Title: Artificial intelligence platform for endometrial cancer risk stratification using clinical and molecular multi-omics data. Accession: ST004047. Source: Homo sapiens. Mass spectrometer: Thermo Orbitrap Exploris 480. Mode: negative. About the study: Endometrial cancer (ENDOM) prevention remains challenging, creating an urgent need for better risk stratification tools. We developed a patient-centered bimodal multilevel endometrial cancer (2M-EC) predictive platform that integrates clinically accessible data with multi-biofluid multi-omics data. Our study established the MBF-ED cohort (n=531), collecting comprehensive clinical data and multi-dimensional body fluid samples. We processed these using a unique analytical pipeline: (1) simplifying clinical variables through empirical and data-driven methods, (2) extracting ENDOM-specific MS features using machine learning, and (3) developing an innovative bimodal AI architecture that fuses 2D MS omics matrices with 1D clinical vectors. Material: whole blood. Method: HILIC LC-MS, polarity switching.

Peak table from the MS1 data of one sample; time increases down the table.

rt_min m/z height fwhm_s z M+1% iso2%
6.74 869.992 2.7e6 6 - - -
6.74 862.505 2.5e6 12 - - -
6.74 651.010 2.2e6 16 - - -
6.74 1160.996 2.0e6 11 2 75 -
6.74 100.335 1.6e6 5 - - -
6.74 1094.022 1.4e6 5 - - -
6.74 1127.980 1.3e6 11 - - -
6.74 538.019 8.7e5 8 - - -
6.74 72.113 8.3e5 15 - - -
6.75 116.972 3.9e6 3 - - -
6.75 444.985 3.7e6 7 - - -
6.75 526.987 3.0e6 7 - - -
6.75 1108.515 2.3e6 9 - - -
6.75 896.021 1.6e6 14 - - -
6.75 952.495 1.4e6 7 - - -
6.75 1084.553 1.4e6 11 - - -
6.75 1027.012 1.2e6 8 - - -
6.76 373.010 5.6e6 21 - - -
6.76 977.020 3.7e6 15 - - -
6.76 739.500 2.4e6 14 - - -
6.76 510.025 2.0e6 11 - - -
6.76 411.991 1.8e6 18 - - -
6.76 73.000 1.6e6 15 - - -
6.76 1116.000 1.4e6 7 - - -
6.76 833.988 1.4e6 9 - - -
6.76 1083.987 1.2e6 15 - - -
6.76 940.014 1.2e6 10 - - -
6.76 1157.002 1.2e6 7 - - -
6.76 927.469 9.6e5 8 - - -
6.76 96.757 8.4e5 8 - - -
6.77 79.449 7.8e6 13 - - -
6.77 246.981 7.1e6 16 - - -
6.77 658.000 6.9e6 15 1 26 -
6.77 862.003 6.6e6 11 1 30 -
6.77 537.016 4.2e6 15 - - -
6.77 650.012 3.9e6 17 - - -
6.77 944.508 3.3e6 9 - - -
6.77 701.022 3.2e6 13 - - -
6.77 1172.975 2.9e6 12 - - -
6.77 850.023 2.9e6 11 - - -
6.77 874.485 2.7e6 13 - - -
6.77 814.018 2.7e6 14 1 54 -
6.77 985.510 2.6e6 14 - - -
6.77 1137.034 2.5e6 7 - - -
6.77 910.992 2.1e6 15 - - -
6.77 70.449 1.9e6 13 - - -
6.77 91.223 1.9e6 13 - - -
6.77 404.999 1.5e6 9 - - -
6.77 79.561 1.5e6 13 - - -
6.77 646.030 1.5e6 12 - - -
6.77 945.008 1.4e6 17 - - -
6.77 82.004 1.0e6 21 - - -
6.77 155.032 8.1e5 10 - - -
6.77 117.259 7.3e5 12 - - -
6.78 973.027 4.0e6 8 1 29 -
6.78 619.019 3.7e6 9 1 24 -
6.78 903.507 3.7e6 9 - - -
6.78 955.988 3.1e6 14 - - -
6.78 932.027 3.1e6 9 2 59 -
6.78 1014.029 2.9e6 9 - - -
6.78 768.020 2.7e6 7 - - -
6.78 1055.030 2.4e6 11 2 64 -
6.78 236.015 2.4e6 7 - - -
6.78 1178.036 2.1e6 9 - - -
6.78 97.673 2.0e6 11 - - -
6.78 1166.056 1.9e6 6 2 74 -
6.78 973.529 1.8e6 9 2 63 -
6.78 1049.971 1.7e6 13 - - -
6.78 1038.491 1.7e6 11 - - -
6.78 1137.535 1.7e6 8 - - -
6.78 1104.019 1.5e6 6 - - -
6.78 783.026 1.4e6 13 - - -
6.78 1190.517 1.4e6 6 - - -
6.78 850.524 1.4e6 8 - - -
6.78 306.038 1.2e6 20 - - -
6.78 106.784 1.0e6 11 - - -
6.78 306.015 8.3e5 9 - - -
6.78 81.224 7.1e5 9 - - -
6.79 895.018 6.8e6 15 - - -
6.79 821.504 3.3e6 11 - - -
6.79 88.561 3.0e6 13 - - -
6.79 1108.013 2.8e6 9 - - -
6.79 1002.048 2.6e6 7 - - -
6.79 1096.032 2.5e6 13 1 49 -
6.79 1059.023 2.5e6 14 - - -
6.79 809.021 2.4e6 7 2 53 -
6.79 1026.512 2.2e6 10 - - -
6.79 1164.988 2.2e6 15 - - -
6.79 225.024 2.1e6 14 - - -
6.79 1149.517 2.1e6 5 - - -
6.79 493.994 1.8e6 18 - - -
6.79 1043.551 1.6e6 12 - - -
6.79 978.024 1.5e6 9 - - -
6.79 1084.053 1.5e6 8 - - -
6.79 1033.997 1.4e6 12 - - -
6.79 961.548 1.4e6 10 - - -
6.80 873.984 4.7e6 13 - - -
6.80 1026.010 3.8e6 13 - - -
6.80 362.982 3.5e6 7 - - -
6.80 1037.990 3.2e6 8 - - -
